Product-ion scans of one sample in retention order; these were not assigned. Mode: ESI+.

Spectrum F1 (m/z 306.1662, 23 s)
M [5-25%]: 283.027	148.082	125.152	288.153	177.948	240.056	171.102	190.927	266.028	118.088	176.071	304.086	114.064	143.113	158.076	188.064	233.008	263.115	172.082	258.052	147.870
S [25-100%]: 175.071	147.078	270.146	219.134	157.059	220.129	262.086	136.041	137.061	187.145	242.065	129.067	132.100	260.995	229.120

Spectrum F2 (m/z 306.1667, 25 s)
M [5-25%]: 147.076	111.064	273.181	279.027	117.920	220.136	240.016	213.128	270.154	132.106	174.148	229.111	129.066	201.117	159.101	241.121	203.149	123.079	128.990	290.889	191.100	237.032	155.078	221.880	289.165	142.055	261.143	150.132	157.062	198.984	271.146	105.981	243.165
S [25-100%]: 219.133	175.069	288.155

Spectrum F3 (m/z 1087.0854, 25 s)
M [5-25%]: 166.089	814.307	789.999	474.051	730.910	434.952	366.075	707.937	120.081	311.125	921.365	565.943	771.443	808.112	820.817	176.102	262.148	156.091	517.103	983.124	238.960	882.649	169.145	330.105	693.530	168.078	240.053	180.944	600.358	677.958	779.845	718.167	957.163	742.600
S [25-100%]: 922.004	923.002

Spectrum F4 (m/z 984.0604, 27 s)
M [5-25%]: 726.843	570.692	923.037	835.875	825.339	911.629	600.675	601.963	569.034	574.993	768.528
S [25-100%]: 922.011	698.707	415.209	792.686	736.922	330.058	803.841	956.814	166.081	565.966	574.821	227.107	924.019	789.987	314.109	353.098	468.702	858.009	285.083	321.920	923.020	598.302	627.914	787.679

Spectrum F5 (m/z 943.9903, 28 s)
W [0-5%]: 647.276
M [5-25%]: 470.876	418.838	604.979	867.080	736.452	593.216	767.689
S [25-100%]: 943.996	788.841	325.131	427.081	190.965	774.996	306.157	472.017	540.736	594.957	935.634	184.925	931.153	912.802

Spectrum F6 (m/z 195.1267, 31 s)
S [25-100%]: 155.043	175.026	134.048	127.038	139.035	132.958

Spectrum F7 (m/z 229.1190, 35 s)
M [5-25%]: 142.963	119.096	190.072	116.068	184.890
S [25-100%]: 229.120	183.113	163.010	187.110	131.112	186.957	169.005	145.936	141.979	153.030	178.072	138.091	116.083	171.118	184.109	128.952	227.116	136.978	211.108	157.803

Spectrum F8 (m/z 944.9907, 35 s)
M [5-25%]: 785.162
S [25-100%]: 944.989	407.966	480.734	734.034	525.933	571.657	752.825	768.031	852.713	479.269	744.977	845.187	642.762

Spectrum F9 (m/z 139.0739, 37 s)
S [25-100%]: 122.096	96.962	107.018	120.034	121.972	98.959	121.037

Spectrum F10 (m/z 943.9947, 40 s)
M [5-25%]: 184.855	895.303
S [25-100%]: 698.954	635.522	434.898	503.031	196.868	638.949	183.103	761.911	776.881	911.047	801.000	888.263	798.344	861.622	852.405	817.878	698.813	486.977	941.005	175.113	476.160	937.516

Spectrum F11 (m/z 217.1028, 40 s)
M [5-25%]: 202.169
S [25-100%]: 217.104	141.979	174.992	142.948	180.949	205.020	210.216	193.003	201.011	205.919

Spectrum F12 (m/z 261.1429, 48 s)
M [5-25%]: 152.118	196.059	170.829
S [25-100%]: 244.114	143.103	245.084	132.101	174.997	132.003	241.060	112.995	259.097	223.059

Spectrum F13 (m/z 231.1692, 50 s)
M [5-25%]: 105.075	211.757	177.091	205.026	211.088
S [25-100%]: 231.168	229.119	184.117	129.006	229.220	169.044	213.111	142.979	118.028	131.004	183.114	207.977	116.070	208.980	190.004	190.968	229.093	128.990	169.114	146.044	132.101	177.956	199.015	191.970	198.051	209.057	158.958	161.960	229.159	137.986	213.160

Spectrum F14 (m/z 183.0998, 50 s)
M [5-25%]: 96.051	166.058	149.056	141.959	123.077
S [25-100%]: 183.100	181.076	154.125	97.967	102.045	127.101	123.044	140.110	96.962	125.059	165.088	122.909	163.082	139.969

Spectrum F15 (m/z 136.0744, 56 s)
S [25-100%]: 136.076	134.118	120.977	99.100	93.063	98.961

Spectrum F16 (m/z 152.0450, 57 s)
M [5-25%]: 120.021
S [25-100%]: 110.020	107.046	125.941	113.966	132.005	135.109

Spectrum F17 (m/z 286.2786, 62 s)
S [25-100%]: 175.989	186.066	244.968	135.042	169.015	237.093	242.173	206.161	245.059	266.262	108.089	183.119	175.000	202.784	110.070	188.170	267.136	221.033	246.963	164.917

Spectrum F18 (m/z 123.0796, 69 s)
S [25-100%]: 105.069	90.902	121.037	123.077	95.862

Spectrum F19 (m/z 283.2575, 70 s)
S [25-100%]: 232.990	189.984	239.149	265.253	247.269	115.082	220.998	242.985	265.098	225.039	225.218	225.111	142.875	219.020	237.004	209.190	223.112	247.238	268.100	262.957	281.052	224.932	171.008	185.144	243.907

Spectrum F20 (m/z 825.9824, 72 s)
M [5-25%]: 672.946	755.814	560.073	767.038	822.020	623.891	265.736
S [25-100%]: 825.973	539.334	696.914	188.004	604.323	660.992	738.868

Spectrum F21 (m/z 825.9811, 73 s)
M [5-25%]: 620.922	364.337
S [25-100%]: 725.818	479.103	711.967	692.460	781.869	823.013	386.999	668.493	581.937	579.075	460.099	721.461

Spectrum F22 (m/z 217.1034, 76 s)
M [5-25%]: 215.088
S [25-100%]: 174.993	217.100	125.092	193.003	182.097	176.959	201.146	215.132	212.977	158.920	128.988

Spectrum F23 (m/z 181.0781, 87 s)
M [5-25%]: 97.970	161.031	113.069
S [25-100%]: 141.959	165.091	82.871	162.003	139.986	124.048	120.053	137.018	154.073	140.051

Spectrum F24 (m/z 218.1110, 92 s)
S [25-100%]: 157.958	160.008	174.997	175.973	183.097	185.122	139.073	174.937	169.127	186.927	160.107

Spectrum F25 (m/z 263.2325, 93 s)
M [5-25%]: 174.987	226.957
S [25-100%]: 261.130	205.011	225.033	211.007	124.972	241.112	219.026	243.209	258.999	207.094	192.809	245.109

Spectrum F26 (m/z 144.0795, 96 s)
M [5-25%]: 121.964	103.087	119.843
S [25-100%]: 125.099	115.054

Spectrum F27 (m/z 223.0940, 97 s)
M [5-25%]: 184.044
S [25-100%]: 223.094	179.054	117.945	203.030	94.043	136.157	141.958	109.105	207.151	174.072

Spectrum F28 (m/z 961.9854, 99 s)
W [0-5%]: 587.867	958.421	798.866	865.836	827.982	948.074
M [5-25%]: 961.971	870.012	957.528	736.965	706.191	293.099	863.521	544.783	611.768	778.928	943.998	960.080	923.027	800.780	959.068	551.011	884.033	922.205	672.002	675.866	944.285	217.077	876.882	793.038	787.154	826.957
S [25-100%]: 959.965

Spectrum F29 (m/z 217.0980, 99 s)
M [5-25%]: 177.985	183.105	154.066	128.986	185.930	159.109	146.090	113.069	199.158	176.948	199.136
S [25-100%]: 144.082	174.997	148.110	145.993	201.118	161.030	145.089	132.009

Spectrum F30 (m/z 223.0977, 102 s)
M [5-25%]: 99.948
S [25-100%]: 223.098	189.119	195.026	221.080	159.953	191.064	182.933	163.059	132.014	182.979	207.134

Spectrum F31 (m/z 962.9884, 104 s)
M [5-25%]: 645.019	822.397	616.942	768.980	922.023	961.004	797.725	760.993	445.835	806.308	675.029	440.460	418.126	921.401	730.227
S [25-100%]: 959.958	960.955	817.615	830.624	884.092	502.375	321.021	388.963

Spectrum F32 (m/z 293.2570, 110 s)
M [5-25%]: 157.194	274.235	162.059	191.028	204.120	291.089	140.044	105.032	113.088	162.140	132.055	200.052	123.047	151.050	158.113	207.064	130.050	115.959	200.151	116.109	177.012	209.003	235.084	273.214	278.147	75.108	275.151	77.031	161.831	275.112	160.202
S [25-100%]: 160.134	161.136	139.039	166.088	205.098

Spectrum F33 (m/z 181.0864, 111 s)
M [5-25%]: 136.078
S [25-100%]: 155.105	165.094	128.952	129.980	124.037	147.080	137.059	140.053	181.084	125.061	141.961	139.078	139.964

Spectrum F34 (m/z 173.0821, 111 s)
M [5-25%]: 137.993
S [25-100%]: 114.089	140.112	173.080	103.055	130.009	118.008	106.993	137.970	158.021	132.021

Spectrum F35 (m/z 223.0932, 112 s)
W [0-5%]: 185.223
M [5-25%]: 211.131	119.057	182.973	157.039	174.989	98.987	207.142	122.843	136.106	204.997	221.113	189.026	175.060	183.973	219.005	181.971	204.027	205.023	141.960	177.006	192.055
S [25-100%]: 223.093

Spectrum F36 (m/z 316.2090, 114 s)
M [5-25%]: 216.125	138.006
S [25-100%]: 134.945	123.046	150.056	251.089	259.070	203.183	133.098	238.087	273.046	314.158	95.086	223.091	149.061	267.165	187.023

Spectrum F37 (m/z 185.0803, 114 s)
M [5-25%]: 164.980
S [25-100%]: 183.101	155.033	165.052	170.054	169.049	183.065	141.958	151.074	166.102	97.970	125.063	165.094	173.054	119.091	153.060	128.988

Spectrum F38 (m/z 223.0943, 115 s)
M [5-25%]: 148.040	131.003	143.995	95.971	150.869
S [25-100%]: 223.098	144.057	141.963	205.944	213.076	137.939

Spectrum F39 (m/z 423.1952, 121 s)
M [5-25%]: 357.197	375.112	120.848	408.895
S [25-100%]: 291.090	405.694	170.990	205.080	294.187	224.104	381.239	234.974	277.079	303.087	369.078	211.036	293.941	223.094	255.018	242.142	178.990	359.087	186.117	293.286	316.133	380.182	213.108	285.030	184.068	257.302	351.148	208.074	421.110	173.144	361.933

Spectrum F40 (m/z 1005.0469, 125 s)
W [0-5%]: 502.991	911.054
M [5-25%]: 464.104	905.105	386.139	501.149	615.110	369.182	861.079	739.026	761.922	561.101	926.805	919.187	494.166	584.818	915.083	746.908	944.702	921.167	923.379
S [25-100%]: 944.004	944.995	944.057	854.232	849.521	657.065	470.531	946.006	425.159	911.643	928.823

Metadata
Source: Homo sapiens
Mass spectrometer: maXis
Preparation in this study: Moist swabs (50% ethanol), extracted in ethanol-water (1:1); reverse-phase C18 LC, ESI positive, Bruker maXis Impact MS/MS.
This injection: extract: ethanol-water (1:1); material: skin swab; clinical group: healthy; method: electrospray ionization (positive), C18 reverse phase, maXis Impact
Title: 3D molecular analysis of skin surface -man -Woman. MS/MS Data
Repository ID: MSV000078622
